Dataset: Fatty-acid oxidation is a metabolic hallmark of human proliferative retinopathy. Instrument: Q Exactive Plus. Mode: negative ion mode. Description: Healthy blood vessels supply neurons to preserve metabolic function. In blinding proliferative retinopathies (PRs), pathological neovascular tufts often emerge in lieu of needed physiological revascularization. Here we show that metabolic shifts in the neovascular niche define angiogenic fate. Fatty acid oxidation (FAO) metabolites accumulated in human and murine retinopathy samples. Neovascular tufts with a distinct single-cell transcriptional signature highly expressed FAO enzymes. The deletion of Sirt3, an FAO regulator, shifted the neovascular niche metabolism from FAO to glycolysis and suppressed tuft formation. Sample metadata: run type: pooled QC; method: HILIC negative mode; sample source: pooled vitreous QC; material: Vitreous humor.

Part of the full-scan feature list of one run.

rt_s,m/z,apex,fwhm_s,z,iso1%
440,212.065,2.9e5,46,-,-
440,172.950,2.8e5,10,-,-
440,212.067,2.3e5,15,-,-
441,115.004,1.6e6,2,-,-
442,76.970,1.9e6,2,-,-
442,99.009,1.7e6,7,1,5
442,75.009,1.8e5,52,-,-
443,175.036,2.2e5,6,-,-
443,175.051,2.3e5,6,-,-
444,73.029,1.9e6,3,-,-
444,134.018,8.9e5,2,-,-
444,71.014,8.6e5,41,1,4
444,142.999,1.2e6,4,-,-
445,163.025,2.7e5,7,-,-
445,212.067,2.7e5,3,-,-
445,212.086,2.6e5,3,-,-
445,175.050,2.0e5,21,-,-
446,127.002,1.1e6,2,-,-
447,112.040,7.0e5,2,-,-
447,99.045,1.0e6,2,-,-
447,129.056,2.1e5,25,-,-
448,190.018,1.8e5,5,-,-
448,212.086,2.7e5,28,-,-
449,129.020,5.8e5,4,-,-
449,99.045,1.6e6,4,1,6
449,172.951,2.7e5,2,-,-
450,142.999,1.2e6,12,-,-
450,127.001,1.1e6,9,-,-
450,143.035,1.9e5,6,-,-
450,172.951,3.0e5,4,-,-
451,486.316,2.7e5,177,-,-
451,149.009,4.1e5,5,-,-
452,357.062,1.6e5,6,-,-
452,129.020,6.6e5,2,-,-
453,133.014,1.2e6,4,-,-
453,103.004,6.5e5,2,-,-
453,212.067,2.0e5,2,-,-
454,108.996,1.2e6,2,-,-
454,172.951,2.5e5,5,-,-
454,175.036,2.1e5,9,-,-
454,325.097,1.7e5,4,-,-
454,194.979,1.6e5,4,-,-
454,89.025,1.9e6,2,-,-
454,119.017,7.0e5,23,-,-
454,173.082,2.2e5,6,-,-
454,129.019,7.4e5,2,-,-
455,117.019,1.3e6,5,-,-
455,87.045,1.4e6,2,-,-
455,156.944,5.0e5,49,-,-
455,103.004,1.7e6,2,-,-
456,73.029,9.2e5,3,-,-
456,175.061,6.6e5,6,-,-
456,175.037,1.9e5,3,-,-
457,73.029,1.1e6,1,-,-
457,108.996,1.1e6,2,-,-
458,131.035,1.3e6,6,1,6
458,73.029,1.2e6,3,1,4
458,172.951,2.8e5,7,-,-
458,117.019,1.8e6,4,1,5
458,163.025,2.3e5,9,-,-
458,108.996,1.1e6,4,-,-
459,172.951,2.7e5,5,-,-
459,103.004,1.9e6,3,-,-
459,127.001,1.1e6,5,-,-
460,119.035,3.2e5,7,-,-
461,142.999,1.1e6,7,-,-
461,172.951,2.6e5,4,-,-
461,127.001,1.0e6,4,-,-
461,213.074,1.6e5,2,-,-
462,115.004,1.4e6,10,-,-
462,108.996,1.0e6,2,-,-
462,138.971,5.5e5,5,-,-
462,100.988,2.3e5,1,-,-
462,239.093,2.0e5,6,-,-
462,175.036,2.4e5,14,-,-
463,172.951,3.1e5,6,-,-
463,129.019,1.1e6,2,-,-
464,118.999,7.0e5,5,-,-
464,147.030,5.5e5,5,-,-
464,175.051,2.2e5,53,-,-
464,442.271,1.8e5,63,-,-
465,129.019,1.3e6,4,1,6
465,85.030,5.4e5,7,-,-
465,205.072,1.8e5,11,-,-
466,127.001,9.8e5,4,1,6
466,172.951,2.9e5,6,-,-
466,212.065,2.5e5,16,-,-
467,108.996,9.4e5,3,-,-
467,212.067,2.3e5,5,-,-
467,212.084,1.7e5,4,-,-
468,89.024,1.9e6,4,-,-
468,115.004,1.2e6,3,-,-
468,172.951,3.0e5,7,-,-
469,142.999,9.7e5,2,-,-
469,175.036,2.1e5,9,-,-
470,127.001,9.4e5,3,-,-
470,115.004,9.8e5,2,-,-
470,138.020,2.8e5,91,-,-
471,96.960,1.9e6,1,-,-
471,175.036,2.0e5,7,-,-
473,108.996,9.5e5,2,-,-
473,88.988,9.1e5,1,-,-
474,89.024,1.7e6,4,-,-
474,143.035,3.8e5,5,-,-
475,171.067,1.8e6,5,-,-
475,115.004,9.6e5,6,-,-
475,101.024,4.8e5,12,-,-
475,145.014,4.3e5,21,-,-
475,127.077,3.8e5,6,-,-
475,178.963,3.3e5,5,-,-
475,194.928,2.4e5,3,-,-
475,191.020,1.9e5,6,-,-
475,175.036,1.9e5,7,-,-
475,200.945,1.8e5,6,-,-
475,142.999,1.2e6,5,-,-
475,108.996,1.1e6,2,-,-
475,129.019,5.4e5,2,-,-
475,99.045,1.9e5,6,-,-
475,95.980,5.6e5,127,-,-
475,212.085,2.1e5,9,-,-
475,97.959,1.9e5,4,-,-
475,98.964,1.9e5,4,-,-
475,541.302,1.9e5,3,-,-
476,172.951,3.0e5,4,-,-
476,216.909,2.3e5,4,-,-
476,118.942,2.3e5,5,-,-
476,129.019,5.0e5,4,-,-
477,122.025,2.0e5,1,-,-
477,121.030,5.7e5,83,-,-
477,212.086,2.3e5,25,-,-
478,172.950,2.7e5,3,-,-
478,89.024,1.7e6,3,-,-
478,122.025,2.8e5,2,-,-
479,115.004,8.6e5,2,-,-
479,117.019,6.4e5,14,-,-
479,166.015,3.5e5,5,-,-
480,172.951,3.3e5,6,-,-
480,122.025,2.6e5,2,-,-
480,212.065,2.4e5,5,-,-
480,175.036,2.1e5,10,-,-
480,89.024,1.8e6,2,-,-
480,142.999,9.7e5,8,-,-
480,108.996,8.4e5,1,-,-
481,129.019,5.0e5,2,-,-
481,122.025,2.0e5,1,-,-
482,127.001,8.4e5,3,-,-
482,77.970,1.6e5,75,-,-
482,121.030,5.8e5,3,-,-
483,89.025,1.8e6,3,-,-
483,156.944,5.1e5,10,-,-
483,129.019,4.5e5,2,-,-
484,127.001,8.4e5,2,-,-
484,89.024,1.9e6,6,-,-
485,115.004,6.8e5,3,-,-
486,127.001,8.6e5,3,-,-
486,175.037,1.9e5,8,-,-
487,135.030,1.7e6,8,-,-
487,108.996,9.3e5,4,-,-
487,254.982,7.5e5,6,-,-
487,119.017,6.5e5,15,-,-
487,156.944,5.0e5,8,-,-
487,142.999,9.8e5,6,-,-
487,246.940,4.3e5,259,-,-
488,127.001,7.4e5,3,-,-
489,119.017,6.7e5,6,-,-
489,172.950,3.4e5,9,-,-
489,89.024,1.8e6,1,1,4
489,115.004,6.9e5,3,-,-
490,212.065,2.4e5,21,-,-
491,172.951,3.6e5,11,-,-
492,101.024,3.8e5,43,-,-
493,121.030,6.3e5,11,-,-
494,142.999,8.9e5,4,-,-
494,117.019,5.6e5,9,-,-
494,135.030,1.5e6,2,-,-
494,108.996,9.4e5,2,-,-
494,172.950,3.5e5,7,-,-
494,175.035,2.2e5,12,-,-
495,165.019,8.1e5,2,-,-
495,121.030,8.7e5,2,-,-
495,212.067,2.4e5,16,-,-
495,135.030,1.6e6,3,-,-
496,89.024,1.8e6,1,-,-
496,129.019,4.3e5,4,-,-
496,145.014,3.6e5,38,-,-
497,172.968,1.7e5,12,-,-
497,108.996,8.8e5,2,-,-
497,172.964,3.4e5,7,-,-
497,89.024,1.8e6,1,-,-
497,127.001,8.1e5,15,-,-
498,142.999,8.7e5,4,1,10
498,135.030,1.5e6,1,-,-
499,172.951,3.6e5,7,-,-
500,175.035,2.1e5,6,-,-
500,89.024,1.8e6,3,-,-
500,172.952,3.6e5,2,-,-
500,212.085,2.7e5,9,-,-
500,175.051,2.2e5,24,-,-
501,133.014,2.7e5,12,-,-
501,175.035,2.1e5,6,-,-
